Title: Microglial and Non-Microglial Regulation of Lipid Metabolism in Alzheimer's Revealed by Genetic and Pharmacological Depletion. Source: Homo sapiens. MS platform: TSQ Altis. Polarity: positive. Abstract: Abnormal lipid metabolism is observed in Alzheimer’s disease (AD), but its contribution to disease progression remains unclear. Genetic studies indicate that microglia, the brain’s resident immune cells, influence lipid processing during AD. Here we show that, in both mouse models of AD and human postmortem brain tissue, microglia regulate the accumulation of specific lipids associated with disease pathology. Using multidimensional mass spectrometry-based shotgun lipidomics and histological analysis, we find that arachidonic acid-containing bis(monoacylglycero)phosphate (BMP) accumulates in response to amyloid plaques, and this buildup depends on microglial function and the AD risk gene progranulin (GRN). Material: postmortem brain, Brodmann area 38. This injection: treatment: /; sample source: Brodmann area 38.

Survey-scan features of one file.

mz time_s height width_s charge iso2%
453.2 51 3.7e5 3 - -
373.1 51 3.6e5 3 - -
407.5 51 3.2e5 6 - -
403.6 51 2.9e5 3 - -
491.2 51 2.8e5 3 - -
471.2 51 2.6e5 5 - -
574.9 51 2.0e5 4 - -
440.2 52 1.8e6 3 1 30
576.4 52 1.2e6 2 - -
532.3 52 1.1e6 6 - -
240.0 52 9.7e5 3 - -
241.0 52 9.6e5 5 - -
314.1 52 8.8e5 2 - -
352.2 52 8.7e5 3 - -
319.1 52 7.8e5 3 - -
353.1 52 7.0e5 3 - -
270.1 52 5.4e5 3 - -
315.1 52 5.2e5 3 - -
531.3 52 5.1e5 4 - -
467.2 52 4.6e5 3 - -
518.2 52 3.9e5 8 - -
387.1 52 3.9e5 3 - -
534.3 52 2.9e5 5 - -
488.5 52 1.9e5 6 - -
418.2 53 1.8e6 4 1 -
249.1 53 1.6e6 4 - -
251.1 53 1.5e6 5 - -
393.1 53 1.1e6 3 - -
248.1 53 9.5e5 3 - -
371.2 53 9.5e5 3 - -
317.1 53 8.4e5 3 1 -
372.2 53 7.1e5 4 - -
520.4 53 6.5e5 4 - -
392.3 53 6.0e5 6 - -
530.3 53 5.3e5 6 - -
473.2 53 4.0e5 3 - -
500.1 53 3.8e5 5 - -
463.2 53 2.7e5 3 - -
424.2 53 2.6e5 6 - -
553.7 53 2.5e5 6 - -
472.2 53 2.3e5 4 - -
446.2 53 1.7e5 4 - -
253.1 54 3.0e6 3 1 -
209.0 54 2.3e6 3 - -
255.1 54 9.7e5 3 1 -
325.1 54 9.2e5 3 - -
516.3 54 8.4e5 3 - -
460.2 54 7.6e5 3 - -
567.2 54 7.6e5 3 - -
515.4 54 6.4e5 5 - -
324.1 54 4.0e5 3 - -
208.1 54 4.0e5 3 - -
422.5 54 1.8e5 7 - -
465.2 54 1.6e5 3 - -
500.5 54 8.4e4 5 - -
244.1 55 1.4e6 3 - -
286.1 55 1.1e6 3 - -
483.4 55 9.8e5 3 - -
484.2 55 9.0e5 3 - -
404.3 55 7.0e5 3 - -
405.2 55 6.7e5 3 - -
341.1 55 5.9e5 3 1 -
437.2 55 3.2e5 4 - -
435.2 55 2.9e5 3 1 -
356.2 55 2.8e5 5 - -
292.1 55 1.4e5 3 - -
283.1 55 2.8e6 3 - -
495.3 55 1.1e6 3 - -
382.2 55 1.0e6 3 - -
546.3 55 9.0e5 3 - -
427.2 55 7.7e5 3 1 -
383.1 55 7.1e5 3 1 -
545.4 55 7.0e5 3 - -
538.3 55 6.4e5 4 - -
340.2 55 5.6e5 2 - -
381.3 55 5.5e5 3 - -
323.1 55 4.7e5 3 - -
387.1 55 2.8e5 5 - -
386.3 55 2.8e5 4 - -
481.2 55 2.1e5 4 - -
468.2 55 1.8e5 6 - -
443.2 55 1.6e5 4 - -
489.8 55 5.6e4 5 - -
552.3 56 1.2e6 4 - -
551.3 56 9.7e5 4 - -
389.2 56 6.6e5 3 - -
472.2 56 6.4e5 4 1 -
471.3 56 5.7e5 3 - -
330.3 56 5.2e5 3 - -
554.3 56 5.2e5 3 - -
432.2 56 4.9e5 3 - -
391.2 56 3.5e5 3 - -
354.1 56 3.1e5 3 - -
390.2 56 3.1e5 3 - -
482.2 56 2.0e5 5 - -
434.2 56 1.9e5 4 - -
476.3 56 1.6e5 5 - -
475.4 56 1.3e5 4 - -
480.3 56 1.1e5 7 - -
473.7 56 8.5e4 8 - -
377.2 57 1.4e6 3 1 -
379.2 57 1.3e6 3 1 -
302.2 57 1.1e6 3 - -
509.2 57 9.8e5 5 - -
298.2 57 7.1e5 3 - -
451.3 57 6.8e5 3 - -
416.2 57 5.9e5 3 - -
452.2 57 5.0e5 3 1 -
586.3 57 4.9e5 6 - -
549.4 57 4.5e5 5 - -
448.2 57 4.2e5 3 - -
550.3 57 3.5e5 3 - -
560.1 57 2.4e5 2 - -
510.3 58 1.8e6 3 1 25
273.1 58 1.4e6 3 - -
317.1 58 9.5e5 3 - -
359.2 58 9.3e5 3 - -
421.2 58 6.4e5 3 1 -
465.2 58 6.2e5 3 1 -
360.1 58 5.1e5 3 - -
417.2 58 5.0e5 3 - -
423.2 58 2.4e5 3 - -
420.3 58 1.3e5 4 - -
240.0 59 1.2e6 3 - -
287.1 59 9.9e5 3 - -
328.2 59 9.1e5 3 - -
398.2 59 9.0e5 2 - -
400.2 59 8.2e5 3 1 -
403.3 59 6.4e5 3 - -
458.4 59 5.1e5 3 - -
399.3 59 4.9e5 3 - -
540.4 59 4.5e5 3 - -
